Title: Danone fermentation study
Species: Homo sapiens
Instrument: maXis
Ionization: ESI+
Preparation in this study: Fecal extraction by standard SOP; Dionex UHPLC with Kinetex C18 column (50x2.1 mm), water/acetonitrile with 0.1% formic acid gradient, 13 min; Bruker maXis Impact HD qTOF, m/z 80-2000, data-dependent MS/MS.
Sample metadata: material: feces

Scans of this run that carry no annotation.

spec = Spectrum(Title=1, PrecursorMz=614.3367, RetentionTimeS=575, peaks=[(81.0615,303),(87.0779,362),(99.1187,480),(101.1351,141),(108.1258,296),(115.1216,172),(117.1345,1000),(137.1584,543),(157.1750,209),(166.1899,134),(175.1993,438),(177.1876,249),(185.1881,118),(186.1967,367),(192.1308,136),(195.2237,266),(195.8789,205),(204.2397,141),(215.2331,273),(226.9543,122),(233.2636,562),(235.2484,172),(240.2613,127),(244.0188,127),(244.2566,158),(244.7600,118),(258.2609,139),(302.3221,183),(305.3398,136),(389.3952,341),(447.4599,369),(505.5244,341),(611.7064,158),(612.1219,216),(612.6396,299),(612.7078,183)])

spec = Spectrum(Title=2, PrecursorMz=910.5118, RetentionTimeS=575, peaks=[(87.0768,503),(99.1166,300),(101.1339,235),(108.1249,413),(115.1179,223),(117.1350,990),(137.1588,376),(157.1803,270),(159.1961,308),(166.1893,117),(175.1997,1000),(195.2241,153),(204.2298,300),(233.2638,908),(234.2715,162),(258.0978,96),(262.2977,223),(262.7959,178),(273.2920,129),(273.3107,129),(291.3256,408),(291.8343,108),(320.3556,132),(321.3673,105),(349.3903,286),(367.4059,199),(407.4560,171),(416.4635,206),(421.4513,108),(425.4594,105),(426.4783,115),(483.5380,105),(541.5881,152),(601.7059,96),(715.7965,134),(831.9318,113)])

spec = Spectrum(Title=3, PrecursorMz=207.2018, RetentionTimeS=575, peaks=[(83.0913,38),(124.1341,102),(148.1424,196),(149.1448,18),(165.1748,586),(166.1610,107),(207.2021,1000)])

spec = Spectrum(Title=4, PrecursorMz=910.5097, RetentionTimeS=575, peaks=[(81.0609,107),(87.0767,406),(99.1174,714),(101.1344,124),(108.1267,569),(115.1190,391),(117.1352,826),(118.1423,189),(137.1601,269),(157.1833,483),(159.1974,229),(166.1894,420),(175.1994,748),(176.2003,219),(204.2305,298),(215.2456,206),(217.2569,113),(224.2565,113),(233.2609,1000),(233.7627,113),(234.2685,103),(262.2952,406),(271.3005,126),(291.3284,452),(291.8333,151),(320.3595,223),(320.8532,113),(349.3911,359),(367.4088,105),(425.4714,155),(483.5457,258),(581.6405,103),(599.6618,139),(657.7338,155),(658.7446,124),(831.9077,137)])

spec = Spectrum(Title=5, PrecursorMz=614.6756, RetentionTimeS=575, peaks=[(81.0614,135),(87.0770,233),(99.1186,353),(108.1257,1000),(115.1181,304),(117.1346,859),(137.1564,373),(157.1804,261),(159.1772,130),(159.2033,110),(166.1887,146),(175.1979,483),(186.1927,164),(195.2219,215),(195.8756,294),(215.2351,174),(233.2639,555),(235.2491,202),(243.2522,141),(244.2602,205),(251.2901,156),(264.2740,192),(273.2916,115),(331.3417,130),(337.3696,110),(349.3865,138),(371.3731,115),(389.3970,192),(447.4630,230),(505.5356,248),(506.5252,128),(561.5720,110),(563.5974,269),(611.5204,123),(611.6165,115),(612.6603,135)])

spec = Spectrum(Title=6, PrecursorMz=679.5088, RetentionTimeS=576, peaks=[(337.2307,503),(338.2322,70),(365.2729,1000),(366.2769,232),(677.6623,87)])

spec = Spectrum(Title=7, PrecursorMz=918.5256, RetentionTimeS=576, peaks=[(81.0619,221),(87.0772,508),(99.1155,382),(101.1341,357),(115.1186,312),(117.1355,1000),(157.1816,434),(159.1998,375),(175.1982,720),(186.1938,428),(215.2302,491),(233.2606,525),(244.2562,787),(273.2917,680),(273.7932,340),(291.3236,222),(302.3242,739),(331.3504,501),(360.3843,248),(389.4020,456),(390.4044,216),(418.4517,304),(447.4698,350),(448.4728,185),(505.5307,366),(563.5861,451),(621.6557,523),(622.6630,199),(679.7165,774),(737.7794,544),(738.7812,272),(795.8450,422),(796.8494,199),(853.9059,403),(911.9681,349),(916.9666,294)])

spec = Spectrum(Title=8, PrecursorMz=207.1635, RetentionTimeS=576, peaks=[(83.0763,42),(84.0619,17),(124.1105,107),(148.1142,150),(149.1185,45),(165.1446,519),(166.1302,106),(167.1308,18),(207.1634,1000)])

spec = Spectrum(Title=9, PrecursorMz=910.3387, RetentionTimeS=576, peaks=[(81.0863,127),(83.1010,144),(87.0622,377),(99.0981,349),(101.1155,298),(108.1066,231),(115.0976,493),(117.1126,1000),(157.1573,234),(158.1522,121),(159.1641,155),(166.1609,113),(175.1670,947),(195.1808,99),(204.1938,421),(233.1846,93),(233.2197,722),(262.2456,581),(262.7505,190),(273.2431,143),(282.2686,169),(291.2727,400),(291.7771,141),(320.2985,236),(320.8011,132),(349.3246,211),(349.8239,114),(367.3369,97),(408.3874,102),(425.4028,139),(483.4431,187),(541.5161,99),(599.5505,106),(773.7075,100),(863.7098,111),(864.7250,104)])

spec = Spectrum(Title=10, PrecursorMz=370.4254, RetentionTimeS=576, peaks=[(95.1034,357),(97.1196,160),(105.0866,164),(107.1027,164),(109.1208,225),(110.1244,225),(111.1355,211),(112.0966,127),(123.1418,291),(131.1223,122),(133.1250,216),(134.1291,131),(135.1418,399),(145.1249,150),(147.1438,1000),(149.0861,174),(149.1604,225),(161.1633,854),(162.1648,188),(175.1826,394),(190.2041,160),(191.2201,258),(193.2308,221),(211.2463,117),(215.2191,606),(217.2368,122),(233.2758,117),(243.2541,141),(245.3005,188),(251.1000,117),(259.2886,160),(261.2488,155),(273.8263,155),(277.1243,150),(312.3876,131),(368.2131,141)])

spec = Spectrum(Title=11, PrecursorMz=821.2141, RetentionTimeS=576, peaks=[(81.0480,39),(99.0970,103),(101.0911,43),(101.1161,40),(117.0359,29),(157.1521,146),(164.9547,33),(175.1638,41),(235.2068,48),(264.2283,40),(264.7335,33),(291.2717,28),(293.2651,33),(337.1688,99),(338.1728,56),(351.8065,28),(371.3035,58),(420.3923,30),(456.9121,28),(485.3871,34),(494.3762,28),(552.6169,29),(759.6807,39),(764.3464,72),(764.6785,30),(770.9982,38),(797.7245,48),(798.1107,32),(798.1996,49),(798.7090,58),(817.6904,34),(818.2341,236),(818.7305,210),(819.2581,108),(819.5240,44),(821.2114,1000)])

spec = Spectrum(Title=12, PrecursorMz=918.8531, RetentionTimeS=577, peaks=[(87.0602,594),(99.0994,266),(101.1144,442),(115.0964,425),(117.1131,1000),(157.1549,390),(159.1693,295),(175.1675,714),(186.1611,269),(203.1660,181),(215.1863,476),(233.2209,593),(244.2126,643),(273.2401,827),(291.2727,271),(302.2671,344),(331.2925,410),(331.7955,280),(360.3161,179),(389.3235,467),(418.3753,234),(447.3840,516),(505.4276,269),(563.4885,493),(621.5342,467),(622.5410,189),(678.0987,198),(679.5917,419),(737.6415,676),(738.6470,278),(790.1397,307),(795.6954,536),(853.7538,455),(911.7963,256),(916.8066,319),(917.2941,442)])

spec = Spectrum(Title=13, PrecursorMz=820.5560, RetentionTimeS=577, peaks=[(81.0312,89),(87.0412,69),(99.0795,128),(101.0997,52),(115.0754,31),(157.1213,107),(158.1249,34),(175.1363,33),(206.1395,72),(233.1744,36),(235.1280,35),(264.1785,78),(293.2087,40),(310.9045,31),(316.2202,32),(337.1095,94),(353.2289,36),(354.2401,36),(359.2317,28),(365.1420,60),(385.2341,27),(487.3177,43),(507.3417,31),(629.0952,29),(764.1863,53),(764.5289,84),(774.1478,29),(797.5346,74),(798.0432,39),(799.0720,29),(816.5724,47),(817.5231,53),(818.0726,151),(818.5839,129),(818.6895,32),(820.5547,1000)])

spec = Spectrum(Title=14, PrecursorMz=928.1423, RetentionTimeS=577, peaks=[(87.0428,1000),(99.0795,543),(101.0741,206),(115.0747,271),(117.0897,503),(175.1332,386),(273.1847,189),(313.1990,386),(389.2498,509),(447.2955,511),(448.2974,189),(505.3419,417),(506.3384,194),(561.3528,277),(563.3717,711),(564.3796,200),(621.4236,674),(622.4268,269),(679.4637,571),(680.4679,237),(681.4660,194),(737.5071,551),(738.5209,446),(795.5399,769),(796.5649,194),(853.5870,420),(854.5901,249),(907.6387,337),(908.1248,369),(909.6180,191),(911.6189,397),(923.9974,231),(925.6589,243),(928.1352,666)])

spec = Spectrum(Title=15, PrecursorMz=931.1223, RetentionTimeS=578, peaks=[(87.0425,48),(99.0804,93),(115.0744,46),(117.0930,88),(175.1225,41),(203.1245,36),(233.1755,47),(273.1906,40),(371.2395,33),(389.2535,41),(390.2523,36),(447.2938,48),(505.3289,77),(563.3737,65),(621.4197,88),(622.4288,58),(677.4406,42),(679.4603,108),(737.5040,106),(738.5020,32),(795.5524,59),(796.5575,41),(853.5762,75),(854.5862,38),(879.0980,35),(907.6232,116),(908.1138,136),(908.6289,56),(911.6282,41),(920.6488,44),(927.2073,33),(928.1450,282),(928.6448,294),(929.0712,54),(929.1688,544),(931.1238,1000)])

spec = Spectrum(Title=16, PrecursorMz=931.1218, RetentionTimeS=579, peaks=[(81.0314,42),(87.0438,103),(101.0953,27),(115.0747,26),(117.0888,40),(175.1388,24),(203.1274,24),(233.1745,26),(371.2338,21),(389.2525,27),(445.2788,20),(505.3364,44),(563.3726,44),(621.4190,69),(679.4581,34),(735.5135,21),(737.4976,42),(795.5320,28),(796.5625,18),(853.5866,45),(878.5988,29),(879.0959,24),(885.1262,20),(907.6131,84),(908.1210,129),(908.6249,57),(911.6230,18),(924.8862,21),(926.6802,29),(927.9780,22),(928.1437,199),(928.6487,268),(928.9958,19),(929.1635,260),(929.5856,36),(931.1246,1000)])

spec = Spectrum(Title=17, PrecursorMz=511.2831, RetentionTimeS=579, peaks=[(142.9381,1000),(160.9476,122),(254.2460,135),(255.2509,33),(282.2799,128),(310.3029,37),(509.5045,85),(511.2826,124)])

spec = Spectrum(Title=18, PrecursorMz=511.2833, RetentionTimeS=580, peaks=[(142.9378,1000),(144.9351,36),(160.9498,110),(254.2466,268),(255.2495,76),(281.2923,57),(282.2792,349),(283.2833,90),(299.3087,65),(310.3077,56),(508.5820,76),(509.3581,36),(509.5063,330),(511.2816,149)])

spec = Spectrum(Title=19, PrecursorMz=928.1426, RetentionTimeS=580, peaks=[(87.0435,406),(108.0851,64),(157.1191,59),(197.1196,54),(203.1274,128),(233.1779,89),(331.2100,74),(337.1048,104),(447.2950,86),(505.3372,90),(589.3566,51),(592.5192,62),(621.4186,89),(622.4188,53),(737.4987,94),(738.4987,51),(795.5576,53),(853.5839,86),(907.6141,362),(908.1258,381),(908.6176,222),(923.5908,54),(924.0055,55),(924.1443,55),(924.6171,88),(925.6725,219),(926.1647,168),(928.1412,1000)])

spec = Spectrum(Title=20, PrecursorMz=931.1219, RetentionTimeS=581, peaks=[(81.0328,13),(87.0438,69),(117.0887,16),(157.1066,12),(157.1204,15),(175.1307,13),(203.1322,19),(256.1624,13),(403.2692,13),(429.2786,17),(563.3741,12),(592.5275,15),(621.4206,12),(679.4570,14),(704.6273,14),(707.4592,17),(737.4890,20),(845.5908,12),(878.5933,16),(879.1017,20),(884.6138,16),(907.6150,86),(908.1130,68),(908.6146,38),(909.1305,34),(921.5148,12),(926.6943,15),(927.1805,19),(927.6080,12),(928.1472,235),(928.5593,20),(928.6462,170),(929.0052,12),(929.1520,225),(929.4640,12),(931.1225,1000)])

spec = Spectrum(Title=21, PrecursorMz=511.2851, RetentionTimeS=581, peaks=[(142.9386,1000),(143.9365,32),(144.9325,39),(160.9483,42),(226.2172,96),(243.2440,40),(253.2642,63),(254.2475,368),(255.2556,44),(271.2735,42),(281.2929,37),(282.2796,455),(283.2793,96),(299.3018,99),(465.3398,40),(508.5872,107),(509.2732,31),(509.4356,42),(509.5042,471),(509.5861,50),(511.2834,93)])

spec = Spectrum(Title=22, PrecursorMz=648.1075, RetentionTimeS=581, peaks=[(81.0298,33),(186.1283,41),(233.1768,33),(236.9544,36),(254.9552,41),(256.9509,31),(264.8414,30),(302.7097,32),(325.2169,42),(337.1055,1000),(338.1082,122),(640.7878,45),(646.4319,83),(648.1097,659)])

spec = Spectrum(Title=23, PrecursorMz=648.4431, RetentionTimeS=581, peaks=[(115.9649,35),(117.0899,54),(233.1763,58),(238.9435,30),(244.1624,31),(247.8254,41),(254.9563,63),(267.1775,50),(273.1873,50),(305.8784,33),(306.2071,33),(325.2179,31),(331.2252,33),(337.1049,1000),(338.1076,120),(447.2995,35),(646.4373,47),(648.4422,802)])

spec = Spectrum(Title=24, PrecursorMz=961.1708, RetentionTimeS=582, peaks=[(81.0323,26),(115.0725,15),(117.0918,32),(156.1008,15),(177.1218,14),(186.1188,18),(233.1758,21),(389.2643,15),(447.2921,32),(503.2731,14),(505.3292,46),(563.3692,20),(679.4381,16),(680.4573,15),(737.5090,24),(738.5054,14),(792.5917,17),(793.5434,19),(793.6014,18),(795.4906,19),(795.5377,26),(796.5422,21),(873.0724,21),(936.6354,16),(957.1804,41),(957.3423,15),(957.6816,47),(958.0311,18),(958.1871,135),(958.5600,27),(958.6855,106),(959.1265,22),(959.1859,61),(959.5861,26),(959.6511,131),(961.1660,1000)])

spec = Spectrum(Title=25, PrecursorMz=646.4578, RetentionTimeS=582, peaks=[(101.0992,76),(117.0891,124),(186.1250,74),(215.1450,160),(231.9426,120),(233.1661,86),(236.9425,60),(247.8337,74),(254.9632,70),(256.9541,63),(273.1700,73),(273.1869,84),(303.2143,61),(325.2263,61),(337.1034,1000),(363.9109,57),(371.2359,69),(503.3195,63),(505.3392,75),(545.3754,59),(561.3679,64),(621.4171,95),(643.4854,107),(644.4755,108)])

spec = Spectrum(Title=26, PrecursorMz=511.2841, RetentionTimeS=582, peaks=[(89.0626,36),(142.9374,1000),(143.9382,77),(160.9472,130),(253.2631,60),(254.2465,475),(255.2452,47),(271.2792,86),(281.2923,53),(282.2754,280),(283.2852,85),(299.3138,68),(310.3125,55),(311.3191,48),(406.3669,33),(508.5856,107),(509.3499,43),(509.5040,516),(509.5752,80),(511.2827,153)])

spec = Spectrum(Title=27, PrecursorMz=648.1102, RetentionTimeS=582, peaks=[(81.0304,53),(117.0910,62),(175.1326,46),(186.1236,35),(215.1441,29),(244.1684,41),(247.8323,49),(254.9547,54),(267.1764,44),(286.8549,30),(305.8721,34),(313.1984,38),(331.2256,33),(337.1032,877),(338.1096,138),(389.2409,29),(447.2908,28),(505.3266,30),(608.4184,34),(646.4570,52),(648.1102,1000)])

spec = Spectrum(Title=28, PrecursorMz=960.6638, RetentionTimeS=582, peaks=[(117.0906,21),(204.1708,12),(213.1153,12),(233.1766,19),(243.1606,10),(244.1664,13),(322.2241,11),(331.2046,10),(389.2405,16),(418.3072,11),(447.2982,25),(503.3248,13),(505.3476,18),(563.3943,14),(621.3973,10),(621.4279,10),(679.4604,29),(680.4587,19),(737.4672,17),(737.5060,28),(738.4962,16),(793.5045,12),(795.5375,11),(850.0865,11),(853.5983,17),(911.6091,13),(930.6155,10),(957.1726,23),(957.6667,28),(958.0214,15),(958.1877,116),(958.3298,15),(958.6823,93),(960.6653,1000)])

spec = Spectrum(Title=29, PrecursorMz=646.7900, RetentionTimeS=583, peaks=[(81.0326,90),(99.0818,85),(117.0902,174),(157.1297,89),(175.1313,155),(186.1219,157),(215.1461,81),(233.1782,127),(236.9494,75),(244.1665,117),(254.9569,82),(267.1783,207),(302.2050,164),(305.8745,147),(331.2150,76),(337.1067,1000),(364.2502,89),(371.2436,83),(389.2547,159),(447.2941,147),(467.3137,84),(506.3352,105),(523.2426,91),(563.3717,78),(621.4118,130)])

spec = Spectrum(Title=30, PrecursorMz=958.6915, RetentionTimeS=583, peaks=[(81.0292,57),(99.0763,67),(115.0727,52),(117.0894,318),(175.1338,108),(198.1272,53),(215.1431,76),(302.2032,63),(313.1946,72),(447.2951,98),(505.3318,122),(564.3757,71),(621.4163,153),(679.4343,58),(738.5110,95),(795.5568,104),(796.5458,52),(853.5897,124),(854.5899,67),(872.5749,84),(873.0989,61),(873.5757,85),(876.6175,52),(880.4317,55),(911.6111,67),(912.6172,73),(954.6300,68),(955.7062,80),(956.7080,100),(957.0244,55),(957.1791,67),(958.6910,1000)])
